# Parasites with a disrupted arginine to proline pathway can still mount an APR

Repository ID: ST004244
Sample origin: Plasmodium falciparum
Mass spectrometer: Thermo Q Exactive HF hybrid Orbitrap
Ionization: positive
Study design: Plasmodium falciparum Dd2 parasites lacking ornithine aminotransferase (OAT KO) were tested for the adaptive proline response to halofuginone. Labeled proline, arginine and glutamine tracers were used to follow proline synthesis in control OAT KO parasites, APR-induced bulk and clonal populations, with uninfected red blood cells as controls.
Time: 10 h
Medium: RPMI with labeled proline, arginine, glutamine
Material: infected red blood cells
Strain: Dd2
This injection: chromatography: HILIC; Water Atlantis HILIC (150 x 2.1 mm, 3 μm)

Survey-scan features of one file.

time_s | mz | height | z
772 | 125.986 | 1.5e6 | -
772 | 74.096 | 1.4e6 | -
772 | 130.159 | 7.8e5 | -
772 | 194.115 | 5.2e5 | -
772 | 118.065 | 5.9e5 | -
772 | 100.076 | 2.8e6 | -
773 | 141.958 | 7.3e5 | -
773 | 84.960 | 6.1e5 | -
773 | 182.985 | 5.4e5 | -
774 | 102.128 | 5.3e5 | -
775 | 118.086 | 1.3e6 | -
775 | 182.985 | 5.1e5 | -
776 | 130.159 | 7.8e5 | -
776 | 102.128 | 5.1e5 | -
776 | 125.986 | 1.5e6 | -
776 | 167.013 | 6.1e5 | -
776 | 194.115 | 5.0e5 | -
776 | 100.076 | 3.0e6 | -
776 | 124.087 | 4.4e5 | -
776 | 146.165 | 1.1e6 | -
777 | 141.000 | 9.4e5 | -
777 | 102.128 | 4.8e5 | -
778 | 196.170 | 3.3e6 | 1
778 | 279.093 | 1.6e6 | -
778 | 118.086 | 1.3e6 | -
778 | 182.985 | 6.9e5 | -
778 | 100.076 | 3.0e6 | -
778 | 74.096 | 1.5e6 | -
778 | 146.165 | 1.1e6 | -
778 | 172.133 | 9.9e5 | -
778 | 130.159 | 7.5e5 | -
778 | 118.065 | 6.2e5 | -
778 | 167.013 | 4.9e5 | -
779 | 187.225 | 1.3e6 | -
779 | 163.133 | 4.2e5 | -
780 | 100.076 | 2.9e6 | -
780 | 130.159 | 7.5e5 | -
780 | 84.960 | 6.1e5 | -
780 | 182.985 | 7.5e5 | -
781 | 196.170 | 3.3e6 | 1
781 | 100.076 | 3.0e6 | -
781 | 141.959 | 1.2e6 | -
781 | 130.159 | 8.7e5 | -
781 | 102.128 | 5.2e5 | -
781 | 74.096 | 1.4e6 | -
781 | 146.165 | 1.2e6 | -
781 | 100.076 | 3.1e6 | -
781 | 125.986 | 1.5e6 | -
781 | 214.086 | 6.3e5 | -
782 | 100.076 | 3.1e6 | -
782 | 102.128 | 5.0e5 | -
783 | 100.076 | 2.8e6 | -
783 | 84.960 | 5.7e5 | -
783 | 124.087 | 4.2e5 | -
784 | 231.116 | 1.0e6 | -
784 | 141.000 | 8.4e5 | -
784 | 100.076 | 2.9e6 | -
784 | 144.982 | 5.7e5 | -
785 | 141.000 | 9.2e5 | -
785 | 84.960 | 6.3e5 | -
785 | 146.165 | 9.9e5 | -
785 | 167.013 | 5.1e5 | -
786 | 118.065 | 6.2e5 | -
786 | 197.173 | 4.1e5 | 1
786 | 118.086 | 1.3e6 | -
786 | 144.982 | 6.3e5 | -
786 | 102.128 | 5.5e5 | -
786 | 124.087 | 4.3e5 | -
787 | 100.076 | 3.0e6 | -
787 | 182.985 | 1.8e6 | -
788 | 118.086 | 1.3e6 | -
788 | 141.000 | 7.6e5 | -
788 | 102.128 | 5.1e5 | -
788 | 187.225 | 1.4e6 | -
788 | 74.096 | 1.4e6 | -
788 | 144.982 | 6.8e5 | -
788 | 118.065 | 5.4e5 | -
789 | 74.096 | 1.2e6 | -
789 | 118.065 | 5.8e5 | -
789 | 141.000 | 9.7e5 | -
790 | 158.027 | 2.8e6 | -
790 | 216.085 | 1.9e6 | -
790 | 84.960 | 6.1e5 | -
790 | 118.065 | 6.1e5 | -
790 | 197.173 | 4.0e5 | -
791 | 100.076 | 3.0e6 | -
791 | 125.986 | 1.4e6 | -
791 | 74.096 | 1.3e6 | -
791 | 124.087 | 4.4e5 | -
791 | 184.985 | 4.0e5 | -
791 | 187.225 | 1.3e6 | -
791 | 102.128 | 5.0e5 | -
792 | 167.013 | 4.0e5 | -
793 | 118.065 | 5.7e5 | -
793 | 102.128 | 5.2e5 | -
793 | 141.958 | 3.3e6 | 1
793 | 182.985 | 2.3e6 | -
793 | 144.982 | 7.7e5 | -
793 | 159.969 | 6.5e5 | -
794 | 74.096 | 1.4e6 | -
